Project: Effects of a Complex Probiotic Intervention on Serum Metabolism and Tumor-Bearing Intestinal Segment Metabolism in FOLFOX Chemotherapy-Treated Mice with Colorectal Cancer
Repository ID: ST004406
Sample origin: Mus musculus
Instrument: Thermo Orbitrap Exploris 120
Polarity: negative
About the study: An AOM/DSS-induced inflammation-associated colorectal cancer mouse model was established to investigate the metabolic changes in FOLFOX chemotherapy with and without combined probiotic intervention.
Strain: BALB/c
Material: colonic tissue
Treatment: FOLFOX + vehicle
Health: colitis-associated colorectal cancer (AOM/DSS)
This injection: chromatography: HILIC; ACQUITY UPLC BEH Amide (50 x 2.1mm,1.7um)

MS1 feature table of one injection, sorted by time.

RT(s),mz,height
262,337.054,1.3e5
262,640.138,9.1e5
262,217.002,6.9e5
262,172.957,2.7e5
262,610.111,2.4e5
262,662.120,1.3e5
263,447.061,3.4e5
264,294.992,1.2e6
264,446.140,9.2e5
264,293.996,2.9e5
265,341.024,5.4e5
265,372.969,4.3e5
265,343.999,2.8e5
265,370.999,2.2e5
265,258.037,1.7e5
265,274.140,1.4e5
265,281.004,1.4e5
265,519.051,1.4e6
265,378.980,1.0e6
265,349.016,6.9e5
265,244.969,3.7e5
265,394.954,3.6e5
265,314.975,3.2e5
265,498.939,2.6e5
265,541.033,2.5e5
265,639.009,2.1e5
265,336.999,1.9e5
265,514.913,1.7e5
265,685.108,1.5e5
265,260.975,1.3e5
266,415.003,1.0e6
266,476.957,7.2e5
266,184.985,3.5e5
266,492.931,3.0e5
266,358.947,2.8e5
266,416.964,2.8e5
266,298.931,2.2e5
266,596.915,1.9e5
266,612.889,1.7e5
266,445.013,1.4e5
266,429.019,1.3e5
266,451.048,1.3e5
267,310.956,5.1e5
267,347.001,4.5e5
267,574.934,4.1e5
267,523.056,3.7e5
267,336.886,3.3e5
267,273.001,3.1e5
267,434.864,2.3e5
267,312.918,1.9e5
267,532.841,1.8e5
267,590.907,1.7e5
267,274.871,1.6e5
267,324.972,1.4e5
267,254.899,6.3e5
267,252.951,5.2e5
267,252.942,4.2e5
267,454.975,3.3e5
267,326.988,1.5e5
267,314.027,1.4e5
267,266.967,1.3e5
268,582.116,6.5e5
268,400.040,2.4e5
268,379.928,2.3e5
268,477.906,1.8e5
268,673.859,1.7e5
268,493.880,1.4e5
269,209.029,4.8e5
269,618.924,1.4e5
269,341.972,1.3e5
269,256.969,3.1e5
269,212.980,2.7e5
269,612.916,2.0e5
269,275.016,1.3e5
270,400.988,5.6e5
270,618.002,5.0e5
270,596.942,4.4e5
270,303.012,3.9e5
270,275.944,3.8e5
270,258.985,3.7e5
270,219.977,3.6e5
270,222.014,3.3e5
270,737.961,3.2e5
270,165.040,3.1e5
270,759.023,2.5e5
270,710.892,2.3e5
270,379.007,2.0e5
270,514.939,2.0e5
270,297.954,1.6e5
270,234.940,1.6e5
270,395.902,1.4e5
270,520.948,1.4e5
270,878.980,1.4e5
270,753.934,1.4e5
270,377.920,1.3e5
270,661.045,1.3e5
270,732.874,1.3e5
271,357.946,9.7e5
271,281.030,7.8e5
271,672.936,7.0e5
271,335.965,6.9e5
271,715.979,6.5e5
271,574.960,6.0e5
271,433.941,4.9e5
271,813.956,4.5e5
271,498.966,4.1e5
271,476.983,2.8e5
271,639.984,2.7e5
271,856.999,2.6e5
271,835.938,2.6e5
271,542.008,1.5e5
271,318.986,1.5e5
271,933.912,1.4e5
271,954.975,1.4e5
271,520.025,1.3e5
271,781.003,1.3e5
271,444.031,1.3e5
272,259.970,1.1e6
272,694.918,5.6e5
272,373.921,3.7e5
272,471.897,2.9e5
272,770.913,2.8e5
272,716.901,1.6e5
272,911.933,1.6e5
272,804.216,1.5e5
272,291.082,1.5e5
272,455.924,6.2e5
272,792.895,2.5e5
272,296.981,1.8e5
272,178.884,1.6e5
272,555.863,1.3e5
273,158.925,4.1e5
273,531.918,3.9e5
273,575.883,1.9e5
273,569.873,1.7e5
273,591.856,1.5e5
273,629.894,1.5e5
273,689.832,1.4e5
274,305.068,6.7e5
274,709.119,5.1e5
274,553.901,3.0e5
274,651.876,2.7e5
274,390.899,2.1e5
274,667.062,1.4e5
274,749.852,1.3e5
276,812.960,1.8e5
276,323.077,4.1e5
276,617.006,2.9e5
276,714.983,2.7e5
276,541.012,2.1e5
276,736.965,1.7e5
276,834.941,1.6e5
276,443.035,1.3e5
277,519.030,7.0e5
277,421.053,4.4e5
277,638.988,2.1e5
277,702.095,1.7e5
277,800.072,1.6e5
278,378.011,1.0e6
278,463.100,3.8e5
278,757.030,2.9e5
278,425.144,2.1e5
278,545.103,1.4e5
278,561.077,5.7e5
278,399.993,4.5e5
278,659.053,4.0e5
278,855.007,1.9e5
278,415.967,1.8e5
278,583.059,1.7e5
278,779.012,1.5e5
279,111.008,1.4e6
279,595.947,4.9e5
279,671.941,2.0e5
279,681.035,1.9e5
280,573.964,6.9e5
280,693.923,2.7e5
280,362.037,2.2e5
280,513.944,2.1e5
280,611.920,1.9e5
280,497.970,6.1e5
281,191.028,2.7e5
281,791.899,1.3e5
282,338.987,4.0e5
282,519.953,1.3e5
283,412.881,8.1e5
283,334.878,6.9e5
283,330.879,4.6e5
283,232.902,3.8e5
283,512.821,1.9e5
283,510.860,1.5e5
283,526.831,1.3e5
284,314.904,1.3e6
284,198.917,5.3e5
284,428.855,3.6e5
284,414.845,1.4e5
284,254.912,1.6e6
284,216.928,1.2e6
284,236.902,9.9e5
284,434.864,3.9e5
284,274.871,3.2e5
